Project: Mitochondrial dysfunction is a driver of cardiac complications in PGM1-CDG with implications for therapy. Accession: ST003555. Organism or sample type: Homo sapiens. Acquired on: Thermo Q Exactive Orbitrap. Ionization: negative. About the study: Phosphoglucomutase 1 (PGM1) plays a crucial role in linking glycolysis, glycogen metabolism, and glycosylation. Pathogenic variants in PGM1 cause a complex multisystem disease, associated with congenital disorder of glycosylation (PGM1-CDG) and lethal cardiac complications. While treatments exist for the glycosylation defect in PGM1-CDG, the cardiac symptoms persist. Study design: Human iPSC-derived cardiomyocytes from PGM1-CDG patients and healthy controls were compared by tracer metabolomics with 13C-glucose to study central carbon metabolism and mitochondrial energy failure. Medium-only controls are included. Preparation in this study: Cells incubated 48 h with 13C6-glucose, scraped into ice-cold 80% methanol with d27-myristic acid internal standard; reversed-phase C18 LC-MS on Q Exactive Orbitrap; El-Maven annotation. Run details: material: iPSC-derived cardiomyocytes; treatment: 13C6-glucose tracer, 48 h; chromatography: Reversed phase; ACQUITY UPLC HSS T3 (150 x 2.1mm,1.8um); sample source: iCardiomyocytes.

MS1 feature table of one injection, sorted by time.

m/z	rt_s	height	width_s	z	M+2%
414.286	1862	4.8e5	9	-	-
130.944	1862	1.2e7	6	-	-
397.307	1862	1.7e6	10	1	-
299.258	1863	5.8e5	20	-	-
339.301	1863	2.5e6	10	1	-
299.201	1864	6.3e5	8	-	-
443.349	1864	5.8e5	62	-	-
87.045	1865	1.6e7	3	-	-
383.174	1865	4.0e6	22	-	-
454.365	1865	6.2e5	12	1	-
416.311	1865	5.1e5	14	1	-
378.337	1865	7.7e6	9	1	-
415.317	1865	5.1e6	12	1	3
355.295	1865	3.9e6	13	1	-
414.314	1865	1.6e6	14	-	-
424.343	1865	1.2e6	10	1	-
323.153	1865	8.9e5	17	-	-
481.401	1866	1.0e6	10	1	-
415.354	1866	9.2e5	12	1	-
394.343	1866	6.6e5	9	1	-
530.370	1868	5.4e5	16	1	-
578.491	1869	7.0e5	20	1	-
509.394	1869	5.3e5	12	-	-
759.663	1869	1.6e6	12	1	-
425.302	1869	5.2e5	17	-	-
125.097	1869	5.1e5	12	-	-
806.733	1869	4.8e5	7	1	-
254.249	1870	3.4e6	10	1	-
773.679	1871	6.6e5	11	1	-
253.217	1872	7.5e6	13	1	-
314.269	1872	8.2e5	10	1	-
439.318	1873	1.4e6	13	1	-
447.344	1875	8.2e5	12	-	-
454.353	1876	7.3e5	13	-	-
443.385	1876	5.1e5	23	-	-
556.386	1877	1.5e6	12	1	-
411.322	1877	7.6e5	14	1	-
346.285	1877	6.9e5	24	-	-
269.259	1878	5.4e5	15	-	-
460.318	1878	5.1e5	8	-	-
455.385	1879	9.6e6	13	1	4
395.364	1879	1.6e6	18	1	-
238.217	1879	7.3e5	15	1	-
431.341	1880	1.1e6	9	1	-
341.280	1880	6.9e5	13	1	-
220.207	1880	6.9e5	13	-	-
556.434	1880	6.9e5	16	1	-
532.389	1880	5.7e5	14	1	30
267.244	1882	1.9e6	16	1	-
327.301	1882	7.0e5	13	1	-
387.322	1883	6.0e6	15	1	3
270.399	1883	1.7e6	10	1	-
327.232	1883	5.4e5	10	-	-
363.277	1883	4.7e5	13	-	-
346.285	1883	7.9e5	13	-	-
433.320	1883	7.4e5	7	1	27
485.360	1883	5.5e5	48	1	-
269.393	1883	5.3e5	9	-	-
393.348	1887	2.9e6	16	-	-
170.119	1887	2.7e6	17	-	-
196.171	1887	5.4e5	42	-	-
467.349	1888	1.0e6	30	-	-
407.327	1888	9.7e5	20	-	-
462.333	1888	7.0e6	10	1	4
402.312	1888	4.3e6	10	1	3
241.217	1889	4.5e6	12	1	-
469.438	1889	5.5e5	10	1	-
438.289	1889	5.0e5	10	1	33
369.275	1889	1.4e6	12	1	-
498.355	1889	4.8e5	10	1	-
518.370	1889	4.7e5	14	1	-
326.269	1892	1.8e6	19	-	-
386.290	1892	1.2e6	17	1	-
425.338	1892	9.7e5	16	1	-
303.232	1892	3.0e6	10	1	-
337.285	1892	2.8e6	19	1	-
130.944	1894	9.4e6	11	-	-
335.270	1894	1.8e6	11	1	-
346.285	1894	8.3e5	5	-	-
457.364	1894	2.5e6	45	1	-
469.365	1895	2.3e6	12	1	-
283.239	1895	1.4e6	12	1	-
414.333	1895	1.2e6	10	1	-
409.343	1895	6.2e5	25	1	-
481.401	1896	1.5e6	12	1	-
354.311	1896	4.8e5	12	1	-
484.376	1896	5.5e5	14	1	-
115.921	1898	1.6e7	10	-	-
279.232	1898	1.4e7	12	1	1
611.508	1898	5.2e5	10	1	-
254.371	1899	5.7e6	52	-	-
114.092	1899	1.6e6	198	-	-
346.285	1900	8.8e5	6	-	-
471.380	1902	5.5e5	15	1	-
459.380	1903	9.9e5	14	1	-
671.267	1903	5.8e5	12	-	-
447.134	1903	5.3e5	13	-	-
711.306	1903	1.5e6	9	1	10
413.290	1903	1.5e6	8	1	-
583.353	1904	1.1e6	159	1	-
